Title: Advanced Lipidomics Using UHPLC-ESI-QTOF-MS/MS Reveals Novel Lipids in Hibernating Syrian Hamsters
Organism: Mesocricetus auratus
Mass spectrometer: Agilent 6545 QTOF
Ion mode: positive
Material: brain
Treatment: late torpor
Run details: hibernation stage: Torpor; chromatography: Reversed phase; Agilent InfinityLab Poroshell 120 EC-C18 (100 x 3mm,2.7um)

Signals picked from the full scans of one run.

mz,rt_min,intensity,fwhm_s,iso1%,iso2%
285.335,11.38,9.2e2,32,-,-
681.648,11.38,9.0e2,7,-,-
801.620,11.38,8.7e2,5,-,-
388.394,11.39,3.2e3,420,-,-
234.185,11.39,9.4e2,52,-,-
744.631,11.39,7.6e2,4,-,-
639.496,11.41,5.5e3,7,44,-
864.630,11.41,1.9e3,12,-,-
675.566,11.41,1.4e3,6,52,-
774.619,11.41,1.3e3,9,-,-
803.599,11.41,1.3e3,6,-,-
617.513,11.41,1.2e3,5,-,-
804.597,11.41,1.1e3,8,-,-
363.310,11.41,1.1e3,38,-,-
313.274,11.41,9.3e2,7,-,-
409.372,11.41,9.2e2,30,-,-
178.133,11.41,9.1e2,12,-,-
655.470,11.43,1.5e3,7,43,-
672.528,11.43,1.3e3,87,-,-
596.578,11.43,1.3e3,12,58,-
812.540,11.43,9.3e2,9,-,-
785.085,11.44,4.6e3,6,-,-
842.541,11.44,3.3e3,7,44,37
1524.193,11.44,3.2e3,5,93,45
104.107,11.44,2.7e3,14,-,-
622.588,11.44,2.0e3,6,47,-
870.669,11.44,2.0e3,7,67,-
972.530,11.44,1.5e3,6,-,-
783.101,11.44,1.5e3,4,-,-
930.542,11.44,1.3e3,5,59,-
964.583,11.44,1.2e3,5,-,-
818.693,11.44,1.1e3,6,-,-
891.579,11.44,8.1e2,5,-,-
667.646,11.46,6.1e3,7,-,-
869.560,11.46,4.8e3,11,-,-
860.614,11.46,3.7e3,7,66,-
609.593,11.46,1.7e3,9,62,-
1582.218,11.46,1.5e3,4,101,-
732.588,11.46,1.2e3,4,-,-
731.578,11.46,1.1e3,5,-,-
399.355,11.46,1.1e3,61,-,-
636.589,11.46,1.0e3,6,-,-
268.998,11.46,1.0e3,24,-,-
384.362,11.46,8.4e2,32,-,-
948.588,11.48,1.3e3,9,71,-
742.614,11.48,1.2e3,15,-,-
662.607,11.48,1.1e3,4,-,-
809.641,11.48,9.3e2,6,-,-
798.093,11.49,5.1e3,6,-,-
862.621,11.49,5.1e3,6,64,-
594.351,11.49,2.5e3,5,-,-
1608.231,11.49,2.4e3,7,107,-
928.645,11.49,1.5e3,5,-,-
770.570,11.51,6.2e3,6,57,16
794.592,11.51,5.6e3,5,47,-
1550.208,11.51,4.6e3,6,102,49
660.556,11.51,4.2e3,6,45,-
540.303,11.51,1.9e3,6,-,-
665.511,11.51,1.9e3,6,-,-
792.552,11.51,1.8e3,12,61,-
998.546,11.51,1.5e3,9,-,-
1572.189,11.51,1.2e3,5,115,-
701.580,11.51,1.1e3,4,-,-
819.638,11.51,1.1e3,6,-,-
1566.223,11.53,4.7e3,4,88,45
1634.249,11.53,2.9e3,6,89,49
899.700,11.53,9.8e2,7,-,-
905.695,11.53,8.9e2,7,-,-
720.554,11.54,6.1e3,6,-,-
1204.402,11.54,4.3e3,5,133,-
854.638,11.54,3.9e3,6,55,-
952.612,11.54,3.1e3,5,65,-
1592.238,11.54,3.0e3,5,91,52
870.560,11.54,2.6e3,13,41,-
862.700,11.54,2.5e3,8,53,-
742.537,11.54,1.7e3,5,-,-
904.572,11.54,1.5e3,6,120,-
868.557,11.56,6.0e3,9,-,-
918.601,11.56,3.5e3,9,44,-
974.602,11.56,2.4e3,8,56,-
610.540,11.56,2.3e3,8,53,-
990.598,11.56,2.1e3,10,57,-
628.356,11.56,2.1e3,12,-,-
850.591,11.56,2.0e3,8,74,-
800.109,11.56,1.8e3,5,-,-
956.556,11.56,1.7e3,9,65,-
908.590,11.56,1.6e3,7,-,-
946.573,11.56,1.3e3,7,-,-
831.594,11.56,1.1e3,6,80,-
911.552,11.56,1.0e3,5,-,-
575.502,11.56,7.8e2,9,-,-
630.520,11.56,7.6e2,4,-,-
852.588,11.58,4.5e3,9,46,24
824.108,11.58,2.7e3,4,-,-
615.488,11.58,2.0e3,54,-,-
999.550,11.58,8.6e2,7,-,-
917.593,11.58,8.3e2,7,-,-
840.570,11.59,4.7e3,19,57,30
921.591,11.59,1.3e3,4,-,-
799.248,11.61,5.8e3,5,70,57
676.634,11.61,4.3e3,6,55,-
833.653,11.61,4.2e3,7,-,-
612.592,11.61,2.4e3,5,-,-
878.632,11.61,2.0e3,4,-,-
862.554,11.61,1.9e3,18,-,-
405.368,11.61,1.2e3,46,-,-
892.652,11.63,4.5e3,4,50,-
741.586,11.63,3.2e3,4,-,-
555.534,11.63,3.0e3,5,-,-
872.537,11.63,2.8e3,5,48,-
838.711,11.63,1.8e3,4,56,-
881.683,11.63,1.0e3,18,-,-
438.379,11.64,6.1e3,476,-,-
936.617,11.64,4.9e3,4,59,-
430.389,11.64,4.8e3,422,-,-
738.540,11.64,2.3e3,6,-,-
392.288,11.64,1.7e3,65,-,-
886.696,11.64,1.7e3,5,-,-
598.576,11.64,1.6e3,5,-,-
904.648,11.64,1.3e3,10,-,-
600.518,11.64,1.1e3,12,-,-
479.405,11.64,1.0e3,43,-,-
666.604,11.64,9.5e2,7,-,-
409.321,11.66,6.2e3,12,25,-
423.336,11.66,5.0e3,12,-,-
443.305,11.66,4.6e3,11,27,-
912.715,11.66,4.2e3,4,55,-
429.289,11.66,4.1e3,12,31,-
590.548,11.66,3.9e3,5,-,-
816.550,11.66,3.9e3,6,46,-
824.604,11.66,3.6e3,8,46,-
776.559,11.66,3.4e3,12,47,-
540.447,11.66,3.2e3,422,-,-
483.409,11.66,2.1e3,422,-,-
465.362,11.66,1.9e3,445,-,-
585.478,11.66,1.8e3,37,-,-
798.539,11.66,1.6e3,6,-,-
890.630,11.66,1.5e3,4,-,-
465.388,11.66,1.1e3,40,-,-
725.640,11.66,8.5e2,7,-,-
427.388,11.66,8.4e2,36,-,-
883.572,11.66,7.7e2,5,-,-
512.415,11.68,4.4e3,429,37,-
449.337,11.68,4.0e3,17,36,-
457.321,11.68,3.4e3,12,28,-
916.645,11.68,3.1e3,5,59,-
742.577,11.68,3.0e3,6,55,-
437.352,11.68,2.6e3,10,-,-
884.685,11.68,1.9e3,7,70,-
632.590,11.68,1.8e3,11,-,-
856.628,11.68,1.7e3,6,-,-
729.599,11.68,1.5e3,19,-,-
435.266,11.68,1.3e3,172,-,-
932.641,11.68,1.2e3,5,-,-
868.598,11.68,1.2e3,11,-,-
919.621,11.68,1.2e3,5,-,-
358.367,11.68,1.0e3,16,-,-
884.536,11.68,9.7e2,15,-,-
485.439,11.68,8.5e2,16,-,-
830.706,11.69,6.0e3,3,-,-
781.560,11.69,4.5e3,4,55,-
452.394,11.69,4.2e3,418,-,-
581.554,11.69,3.9e3,4,-,-
852.690,11.69,2.7e3,4,63,-
818.670,11.69,2.7e3,4,68,-
385.378,11.69,2.4e3,389,-,-
415.274,11.69,1.4e3,12,-,-
372.321,11.69,1.3e3,53,-,-
687.554,11.69,1.1e3,7,-,-
627.530,11.69,1.0e3,6,-,-
443.345,11.69,9.8e2,65,-,-
596.510,11.69,9.0e2,11,-,-
683.592,11.69,8.5e2,8,-,-
444.379,11.71,4.5e3,18,35,-
881.564,11.71,4.0e3,27,-,-
369.384,11.71,3.5e3,83,30,-
888.569,11.71,2.2e3,16,53,-
702.650,11.71,1.9e3,5,43,-
641.545,11.71,1.7e3,35,-,-
424.339,11.71,1.3e3,9,-,-
603.508,11.71,1.2e3,12,-,-
172.115,11.71,1.2e3,51,-,-
863.560,11.71,1.1e3,17,-,-
725.605,11.71,1.1e3,39,-,-
910.550,11.71,1.1e3,19,-,-
713.568,11.71,1.1e3,9,-,-
824.517,11.71,1.1e3,31,-,-
699.631,11.71,1.0e3,5,-,-
128.954,11.71,1.0e3,6,-,-
684.565,11.71,8.9e2,8,-,-
562.557,11.73,5.7e3,5,35,-
391.284,11.73,5.6e3,56,-,-
796.605,11.73,5.1e3,4,-,-
627.492,11.73,3.6e3,15,-,-
841.652,11.73,3.2e3,8,-,-
884.726,11.73,2.5e3,4,57,-
636.561,11.73,1.5e3,14,-,-
477.368,11.73,1.4e3,15,-,-
541.451,11.73,1.4e3,87,-,-
242.284,11.73,1.2e3,23,-,-
401.348,11.73,1.2e3,27,-,-
655.565,11.73,9.6e2,12,-,-
449.395,11.73,9.4e2,40,-,-
686.556,11.73,9.2e2,11,-,-
613.512,11.73,9.0e2,11,-,-
493.420,11.73,8.6e2,40,-,-
371.317,11.74,4.9e3,49,-,-
556.442,11.74,3.3e3,426,56,-
628.498,11.74,3.1e3,47,37,-
340.393,11.74,2.2e3,199,-,-
419.315,11.74,2.2e3,26,-,-
584.473,11.74,2.2e3,418,-,-
213.009,11.74,1.8e3,12,-,-
727.586,11.74,1.7e3,12,-,-
862.637,11.74,1.6e3,4,-,-
653.637,11.74,1.5e3,5,-,-
453.398,11.74,1.5e3,90,-,-
741.641,11.74,1.4e3,8,-,-
898.699,11.74,1.3e3,8,-,-
388.317,11.74,1.2e3,13,-,-
230.248,11.74,1.2e3,14,-,-
234.185,11.74,1.0e3,7,-,-
428.377,11.74,9.7e2,53,-,-
815.715,11.76,4.8e3,4,-,-
537.394,11.76,3.2e3,16,34,-
837.696,11.76,2.8e3,4,-,-
408.368,11.76,2.8e3,417,-,-
938.631,11.76,2.5e3,6,-,-
380.337,11.76,2.1e3,446,-,-
268.999,11.76,2.1e3,14,-,-
494.565,11.76,2.0e3,19,-,-
105.029,11.76,1.7e3,12,-,-
743.617,11.76,1.6e3,45,-,-
506.392,11.76,1.5e3,54,-,-
642.547,11.76,1.3e3,8,-,-
707.628,11.76,1.3e3,12,-,-
753.636,11.76,1.1e3,5,-,-
508.456,11.76,1.1e3,15,-,-
610.582,11.76,1.1e3,8,-,-
327.381,11.76,9.1e2,48,-,-
285.334,11.76,8.9e2,14,-,-
709.647,11.76,8.9e2,8,-,-
488.394,11.76,8.7e2,19,-,-
496.421,11.78,3.9e3,422,41,-
241.003,11.78,3.2e3,13,-,-
579.536,11.78,2.5e3,6,-,-
798.601,11.78,2.3e3,8,69,-
112.095,11.78,1.4e3,106,-,-
371.162,11.78,1.3e3,4,-,-
312.362,11.78,1.0e3,51,-,-
400.345,11.78,1.0e3,54,-,-
509.498,11.78,9.6e2,23,-,-
539.513,11.78,9.1e2,9,-,-
645.498,11.78,9.0e2,14,-,-
838.644,11.79,6.2e3,5,52,-
419.351,11.79,5.3e3,5,-,-
570.457,11.79,3.8e3,423,41,-
531.477,11.79,3.1e3,5,-,-
855.721,11.79,3.0e3,6,38,-
823.569,11.79,2.6e3,4,-,-
793.633,11.79,2.1e3,4,-,-
350.326,11.79,1.4e3,78,-,-
421.361,11.79,1.2e3,45,-,-
526.431,11.81,5.3e3,423,35,-
149.023,11.81,3.4e3,204,-,-
569.433,11.81,2.8e3,4,-,-
447.346,11.81,2.8e3,25,35,-
623.565,11.81,1.7e3,6,-,-
568.549,11.81,1.4e3,6,-,-
571.431,11.81,1.3e3,28,-,-
131.162,11.81,1.0e3,8,-,-
464.430,11.81,9.6e2,9,-,-
590.596,11.81,8.8e2,12,-,-
843.667,11.83,6.1e3,7,71,35
641.590,11.83,5.7e3,24,24,-
833.611,11.83,5.1e3,4,-,-
605.455,11.83,3.8e3,24,43,-
531.407,11.83,2.9e3,23,-,-
658.510,11.83,1.9e3,420,-,-
439.382,11.83,1.9e3,420,-,-
823.512,11.83,1.5e3,23,-,-
425.366,11.83,1.4e3,388,-,-
667.602,11.83,1.3e3,21,-,-
637.588,11.83,1.0e3,9,-,-
558.436,11.83,1.0e3,22,-,-
854.718,11.84,6.3e3,7,-,-
856.690,11.84,5.0e3,5,60,-
872.725,11.84,4.5e3,5,62,-
728.597,11.84,3.4e3,14,-,-
869.682,11.84,3.2e3,4,-,-
644.561,11.84,2.6e3,5,-,-
771.643,11.84,2.5e3,25,-,-
644.494,11.84,1.9e3,416,-,-
659.406,11.84,1.7e3,5,-,-
571.540,11.84,1.5e3,4,-,-
824.517,11.84,1.3e3,9,-,-
601.474,11.84,1.3e3,105,-,-
786.601,11.84,1.1e3,5,-,-
551.504,11.86,5.8e3,4,-,-
564.430,11.86,1.4e3,19,-,-
688.520,11.86,1.2e3,421,-,-
724.680,11.86,1.2e3,4,-,-
904.645,11.88,4.6e3,5,53,-
586.540,11.88,3.6e3,4,-,-
666.631,11.88,3.6e3,6,-,-
609.593,11.88,1.8e3,12,-,-
714.587,11.88,1.6e3,34,-,-
700.570,11.88,1.5e3,27,-,-
713.569,11.88,1.5e3,12,-,-
840.701,11.88,1.4e3,6,-,-
389.397,11.88,1.0e3,51,-,-
533.443,11.89,4.9e3,35,31,-
946.655,11.89,4.2e3,5,41,-
870.639,11.89,4.0e3,6,56,-
516.418,11.89,3.5e3,38,-,-
591.495,11.89,3.2e3,4,-,-
313.274,11.89,3.1e3,4,-,-
595.533,11.89,2.9e3,4,-,-
933.638,11.89,2.4e3,5,-,-
907.620,11.89,2.2e3,4,80,-
739.622,11.89,2.2e3,17,-,-
906.618,11.89,2.1e3,6,-,-
699.552,11.89,1.4e3,24,-,-
629.577,11.89,1.2e3,8,-,-
544.454,11.89,1.1e3,18,-,-
796.619,11.91,5.9e3,6,-,-
627.534,11.91,5.6e3,5,-,-
633.485,11.91,5.3e3,4,-,-
341.304,11.91,4.7e3,7,-,-
882.568,11.91,2.5e3,27,-,-
523.511,11.91,2.4e3,16,-,-
339.289,11.91,2.4e3,7,-,-
858.626,11.91,2.1e3,6,-,-
641.508,11.91,1.9e3,23,-,-
952.643,11.91,1.7e3,6,-,-
151.096,11.91,1.6e3,109,-,-
880.606,11.91,1.5e3,12,-,-
754.639,11.91,1.4e3,25,-,-
1012.663,11.91,1.3e3,5,-,-
699.596,11.91,1.3e3,23,-,-
655.600,11.91,1.2e3,11,-,-
603.534,11.93,6.2e3,5,40,-
522.597,11.93,5.3e3,23,38,-
636.639,11.93,2.8e3,7,59,-
670.621,11.93,2.3e3,16,-,-
679.598,11.93,1.6e3,5,-,-
682.628,11.93,1.5e3,27,67,-
854.646,11.94,4.3e3,6,-,-
579.581,11.94,2.2e3,8,-,-
857.648,11.94,2.0e3,5,-,-
936.649,11.94,1.6e3,4,-,-
580.580,11.94,1.4e3,15,-,-
882.713,11.94,1.3e3,5,-,-
681.614,11.94,1.0e3,12,-,-
625.606,11.96,2.2e3,6,-,-
694.630,11.96,1.2e3,13,-,-
695.676,11.98,5.8e3,5,-,-
932.676,11.98,4.8e3,7,54,-
550.628,11.98,4.6e3,25,-,-
796.583,11.98,4.2e3,5,46,-
540.531,11.98,2.0e3,12,-,-
742.614,11.98,1.9e3,35,-,-
909.637,11.98,1.9e3,4,-,-
114.111,11.98,1.7e3,183,-,-
882.615,11.98,1.6e3,4,-,-
726.621,11.98,1.0e3,10,-,-
712.608,11.98,9.4e2,16,-,-
858.662,11.99,4.8e3,4,46,-
755.617,11.99,4.3e3,21,-,-
769.631,11.99,3.7e3,21,61,-
741.600,11.99,3.4e3,20,-,-
583.565,11.99,3.3e3,4,-,-
878.647,11.99,3.3e3,4,-,-
920.640,11.99,3.2e3,7,-,-
766.575,11.99,2.9e3,6,-,-
680.480,11.99,2.3e3,29,-,-
628.550,11.99,2.2e3,10,-,-
172.115,11.99,1.2e3,22,-,-
547.400,11.99,9.8e2,21,-,-
864.646,12.01,6.2e3,5,56,-
918.665,12.01,6.0e3,7,52,-
614.483,12.01,3.6e3,417,-,-
921.638,12.01,3.0e3,5,94,-
894.621,12.01,2.5e3,11,53,-
740.637,12.01,2.3e3,23,-,-
804.589,12.01,2.0e3,9,-,-
741.640,12.01,1.9e3,18,-,-
585.445,12.01,1.9e3,35,-,-
610.584,12.01,1.9e3,9,-,-
788.556,12.01,1.8e3,11,51,-
753.634,12.01,1.7e3,27,-,-
666.463,12.01,1.4e3,23,-,-
753.666,12.01,1.3e3,29,-,-
597.578,12.01,1.1e3,20,-,-
529.461,12.01,1.1e3,4,-,-
759.523,12.01,1.0e3,12,-,-
832.607,12.03,2.7e3,13,-,-
830.604,12.03,2.6e3,4,-,-
853.719,12.03,1.4e3,8,-,-
715.587,12.03,1.4e3,32,-,-
